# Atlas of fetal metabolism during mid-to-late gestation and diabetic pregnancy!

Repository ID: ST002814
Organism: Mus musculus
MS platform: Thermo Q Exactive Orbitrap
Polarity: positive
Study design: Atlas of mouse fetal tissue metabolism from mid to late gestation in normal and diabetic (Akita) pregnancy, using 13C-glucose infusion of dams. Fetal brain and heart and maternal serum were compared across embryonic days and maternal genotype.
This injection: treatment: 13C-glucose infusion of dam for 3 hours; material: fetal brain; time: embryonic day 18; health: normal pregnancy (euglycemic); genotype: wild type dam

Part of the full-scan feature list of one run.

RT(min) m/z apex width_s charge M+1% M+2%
23.63 212.012 3.1e4 32 - - -
23.63 200.967 2.2e4 161 - - -
23.63 184.072 1.0e4 110 - - -
23.63 270.314 8.6e3 47 - - -
23.63 298.345 7.4e3 40 - - -
23.63 194.004 6.1e3 108 - - -
23.69 242.283 2.4e4 54 1 19 -
23.69 137.024 4.2e3 25 - - -
23.75 196.994 5.3e3 76 - - -
23.75 295.971 4.6e3 116 - - -
23.75 166.965 3.5e3 29 - - -
23.81 214.983 1.6e4 172 - - -
23.81 198.007 5.6e3 115 - - -
23.81 322.035 5.0e3 65 - - -
23.81 237.185 4.0e3 33 - - -
23.87 214.252 2.0e4 61 - - -
23.87 171.120 6.3e3 44 - - -
23.87 217.081 6.2e3 280 - - -
23.87 366.072 4.5e3 69 - - -
23.87 181.014 4.3e3 80 - - -
23.93 154.990 4.8e4 22 - - -
23.93 210.027 1.3e4 158 - - -
23.93 156.990 1.2e4 25 - - -
23.93 169.001 1.2e4 133 - - -
23.93 139.987 4.9e3 29 - - -
23.93 309.179 4.0e3 90 - - -
23.99 194.997 3.6e4 140 - - -
23.99 196.016 1.6e4 22 - - -
23.99 207.017 1.3e4 148 - - -
23.99 200.171 4.4e3 79 - - -
23.99 126.022 4.1e3 51 - - -
24.05 193.001 9.5e4 144 - - -
24.05 391.958 9.9e3 182 - - -
24.05 181.996 7.9e3 137 - - -
24.05 298.272 5.4e3 162 - - -
24.05 171.172 5.3e3 18 - - -
24.05 241.143 4.2e3 97 - - -
24.05 306.298 4.0e3 76 - - -
24.05 229.179 3.8e3 32 - - -
24.11 183.017 4.6e3 58 - - -
24.17 244.262 5.6e3 33 - - -
24.17 208.162 4.6e3 101 - - -
24.17 269.210 4.0e3 36 - - -
24.17 260.148 3.4e3 29 - - -
24.23 268.153 4.5e3 108 - - -
24.23 245.210 4.4e3 179 - - -
24.35 209.012 5.7e3 98 - - -
24.35 361.210 4.2e3 54 - - -
24.42 164.106 4.1e3 76 - - -
24.42 123.117 3.9e3 54 - - -
24.48 242.174 4.2e3 40 - - -
24.53 212.061 2.3e4 21 - - -
24.53 452.392 4.3e3 104 - - -
24.53 138.054 4.2e3 65 - - -
24.59 212.074 7.5e3 18 - - -
24.59 229.126 4.7e3 94 - - -
24.59 254.149 3.9e3 43 - - -
24.65 171.171 5.1e3 29 - - -
24.65 241.178 4.7e3 133 - - -
24.65 285.179 4.3e3 51 - - -
24.65 347.194 3.6e3 25 - - -
24.72 230.130 6.1e3 40 - - -
24.77 323.168 4.8e3 158 - - -
24.77 198.054 3.7e3 22 - - -
24.84 171.120 6.8e3 40 - - -
24.84 138.091 4.2e3 94 - - -
24.84 190.115 4.2e3 54 - - -
24.89 212.105 2.2e4 57 - - -
24.89 258.278 6.1e3 54 - - -
24.95 212.011 2.8e4 25 - - -
24.95 194.153 1.2e4 57 - - -
24.95 171.053 8.1e3 32 - - -
24.95 215.138 3.8e3 46 - - -
24.95 111.117 3.6e3 21 - - -
25.02 212.014 1.5e4 57 - - -
25.08 140.070 4.2e3 64 - - -
25.08 167.081 4.1e3 39 - - -
25.13 212.061 3.2e4 57 - - -
25.13 243.194 5.6e3 211 - - -
25.13 211.096 4.7e3 97 - - -
25.13 269.209 3.8e3 54 - - -
25.13 138.054 3.8e3 28 - - -
25.19 409.242 7.6e3 211 - - -
25.19 185.128 4.6e3 67 - - -
25.25 171.172 9.7e3 67 - - -
25.25 171.104 6.5e3 97 - - -
25.25 536.162 4.7e3 151 - - -
25.25 195.137 4.7e3 119 - - -
25.25 200.171 4.3e3 39 - - -
25.25 89.071 4.1e3 29 - - -
25.25 331.184 3.9e3 86 - - -
25.32 201.148 4.7e3 236 - - -
25.32 139.075 4.3e3 190 - - -
25.32 383.202 3.9e3 21 - - -
25.37 230.247 6.1e4 42 1 16 -
25.37 171.120 8.3e3 36 - - -
25.37 324.142 4.3e3 101 - - -
25.37 237.185 4.1e3 21 - - -
25.43 212.052 6.8e3 39 - - -
25.43 212.067 6.0e3 46 - - -
25.49 341.216 6.0e3 117 - - -
25.55 224.090 4.9e3 74 - - -
25.55 346.030 4.5e3 21 - - -
25.55 468.387 4.2e3 72 - - -
25.61 304.298 1.4e4 53 - - -
25.61 171.105 6.8e3 85 - - -
25.61 251.199 4.3e3 93 - - -
25.61 260.148 4.0e3 39 - - -
25.61 222.168 3.9e3 57 - - -
25.67 171.120 9.0e3 21 - - -
25.67 136.104 4.1e3 140 - - -
25.73 212.072 9.0e3 57 - - -
25.73 422.183 4.5e3 57 - - -
25.73 319.165 4.4e3 125 - - -
25.73 209.189 3.9e3 28 - - -
25.78 171.105 6.5e3 71 - - -
25.78 91.054 5.6e3 96 - - -
25.78 294.132 4.1e3 95 - - -
25.84 268.153 4.6e3 71 - - -
25.84 226.121 4.3e3 39 - - -
25.84 200.171 4.2e3 39 - - -
25.90 202.216 2.7e4 39 - - -
25.90 154.989 9.5e3 28 - - -
25.90 212.111 6.7e3 39 - - -
25.96 171.087 1.0e4 144 - - -
25.96 212.136 9.8e3 109 - - -
25.96 246.169 4.9e3 39 - - -
25.96 259.189 4.3e3 39 - - -
25.96 309.179 4.2e3 35 - - -
26.02 490.977 6.1e3 39 - - -
26.02 247.225 4.9e3 210 - - -
26.02 190.143 4.7e3 43 - - -
26.02 116.107 4.4e3 202 - - -
26.08 228.267 8.0e3 99 - - -
26.08 140.070 4.5e3 53 - - -
26.14 366.208 5.3e3 171 - - -
26.14 173.128 4.4e3 46 - - -
26.20 212.063 2.6e4 42 - - -
26.20 408.366 4.7e3 210 - - -
26.20 229.126 4.4e3 60 - - -
26.26 212.052 8.1e3 25 - - -
26.26 199.132 5.3e3 238 - - -
26.26 241.143 4.6e3 60 - - -
26.26 157.133 4.5e3 102 - - -
26.32 212.090 6.6e4 60 - - -
26.32 212.104 2.6e4 123 - - -
26.32 174.148 4.4e3 109 - - -
26.32 161.117 4.1e3 52 - - -
26.38 194.153 9.5e3 60 - - -
26.38 104.082 4.3e3 60 - - -
26.38 148.096 4.0e3 85 - - -
26.43 213.195 5.5e3 53 - - -
26.43 179.106 4.7e3 189 - - -
26.43 230.129 4.5e3 24 - - -
26.49 171.105 6.5e3 71 - - -
26.55 89.071 4.7e3 53 - - -
26.61 212.176 2.6e4 53 - - -
26.61 200.236 7.9e3 109 - - -
26.67 212.068 5.7e3 39 - - -
26.73 158.190 3.8e4 70 - - -
26.73 212.053 8.3e3 28 - - -
26.73 174.185 4.7e3 32 - - -
26.73 380.335 4.6e3 17 - - -
26.78 214.216 7.8e3 46 - - -
26.78 187.224 5.6e3 81 - - -
26.78 111.117 4.8e3 39 - - -
26.84 298.273 4.4e3 24 - - -
26.90 212.118 9.5e3 21 - - -
26.90 570.455 4.9e3 70 - - -
26.90 421.198 3.7e3 42 - - -
26.96 212.074 9.1e3 21 - - -
26.96 138.091 4.4e3 53 - - -
26.96 226.159 3.9e3 32 - - -
27.02 186.221 4.1e4 188 - - -
27.02 224.090 4.7e3 45 - - -
27.02 299.158 4.6e3 130 - - -
27.02 152.070 4.5e3 32 - - -
27.02 190.115 4.1e3 42 - - -
27.02 155.081 3.6e3 18 - - -
27.08 212.127 4.5e4 32 - - -
27.08 171.120 8.3e3 35 - - -
27.08 380.335 4.6e3 38 - - -
27.08 422.182 4.6e3 60 - - -
27.08 112.050 4.4e3 42 - - -
27.14 266.913 4.7e3 122 - - -
27.19 103.087 4.4e3 56 - - -
27.19 123.116 4.2e3 35 - - -
27.31 212.071 1.4e4 17 - - -
27.31 268.153 4.1e3 38 - - -
27.37 212.177 2.6e4 41 - - -
27.42 212.058 4.1e4 38 - - -
27.42 200.172 4.6e3 28 - - -
27.42 143.070 4.3e3 27 - - -
27.42 134.080 4.1e3 38 - - -
27.59 161.117 4.4e3 31 - - -
27.65 366.209 4.7e3 49 - - -
27.77 154.990 1.0e5 17 - - -
27.77 196.016 4.1e4 17 - - -
